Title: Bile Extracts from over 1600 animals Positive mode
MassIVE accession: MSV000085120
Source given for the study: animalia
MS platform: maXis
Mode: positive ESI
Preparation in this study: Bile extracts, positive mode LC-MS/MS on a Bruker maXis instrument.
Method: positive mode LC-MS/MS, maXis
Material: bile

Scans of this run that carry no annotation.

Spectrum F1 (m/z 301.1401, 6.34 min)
129.067,9.6; 136.932,13.7; 154.950,15.4; 167.061,9.0; 172.949,12.3; 190.962,60.7; 194.960,9.3; 208.971,11.1; 210.972,12.5; 211.976,9.2; 228.981,40.4; 246.991,19.7; 271.079,14.0; 301.139,100.0

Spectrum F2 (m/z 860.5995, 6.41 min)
104.111,37.5; 184.076,16.0; 487.279,76.4; 488.280,18.8; 489.281,3.4; 546.352,100.0; 547.351,26.0; 548.359,7.1

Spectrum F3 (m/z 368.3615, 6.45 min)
266.287,3.2; 307.310,25.2; 308.314,3.8; 334.319,3.8; 336.335,100.0; 337.337,22.7; 368.364,23.0

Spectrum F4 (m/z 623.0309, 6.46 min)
184.074,46.5; 327.076,8.6; 331.955,12.6; 351.958,12.2; 393.968,24.4; 413.982,13.5; 415.973,15.2; 455.989,17.5; 475.992,25.3; 477.988,41.2; 540.006,98.6; 541.010,13.2; 558.015,35.7; 623.033,100.0

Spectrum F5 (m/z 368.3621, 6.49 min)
109.107,4.1; 147.116,3.9; 158.061,3.6; 184.074,5.4; 240.263,3.9; 266.273,5.3; 307.310,18.1; 308.316,3.7; 311.290,11.1; 336.264,7.0; 336.337,100.0; 337.344,21.7; 338.333,4.8; 368.364,17.2

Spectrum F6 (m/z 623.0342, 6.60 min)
184.077,25.4; 283.020,11.6; 289.946,10.8; 331.952,13.2; 341.306,20.7; 393.968,21.7; 413.976,15.9; 455.985,21.7; 475.996,21.8; 477.988,30.2; 540.006,92.9; 541.014,11.7; 558.019,37.2; 623.031,100.0

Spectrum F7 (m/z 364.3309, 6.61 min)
124.056,1.0; 126.070,7.7; 127.072,0.6; 139.077,10.3; 140.082,1.6; 294.316,4.6; 295.315,1.2; 322.311,0.7; 336.336,3.3; 337.339,0.7; 364.331,100.0

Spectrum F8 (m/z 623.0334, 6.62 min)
184.075,37.0; 283.021,40.2; 341.305,43.2; 393.973,23.7; 413.975,15.5; 415.972,20.0; 443.252,22.8; 455.984,21.6; 475.993,23.3; 477.992,45.8; 540.003,100.0; 541.012,17.3; 558.018,37.0; 623.034,92.4

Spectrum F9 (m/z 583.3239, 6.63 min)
98.988,13.1; 142.946,10.6; 144.100,7.5; 155.012,100.0; 156.011,7.3; 162.102,8.5; 184.076,35.3; 185.081,6.5; 250.152,7.0; 285.278,7.1; 301.149,9.7; 341.303,34.0; 342.310,15.1; 437.204,7.5

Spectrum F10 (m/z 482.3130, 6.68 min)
104.109,9.0; 107.086,7.9; 125.006,11.3; 150.074,5.6; 177.129,5.2; 184.075,100.0; 185.081,8.3; 201.163,6.1; 310.309,9.9; 341.308,23.9; 342.307,9.6; 343.201,5.1; 381.307,5.2; 480.378,5.1

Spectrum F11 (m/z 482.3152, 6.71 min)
104.113,11.7; 109.107,5.9; 125.002,7.8; 126.026,9.4; 133.106,5.9; 142.032,4.8; 147.122,6.0; 184.075,100.0; 185.079,10.7; 243.159,5.3; 310.311,6.0; 341.306,38.9; 343.195,6.4; 463.223,4.5

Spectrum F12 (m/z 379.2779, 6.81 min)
100.058,31.6; 111.127,32.6; 121.109,42.1; 139.070,60.2; 145.101,41.8; 159.118,33.6; 184.077,100.0; 213.037,31.9; 287.235,93.4; 308.314,39.2; 321.323,33.6; 335.246,32.9; 350.339,98.0; 379.278,65.1
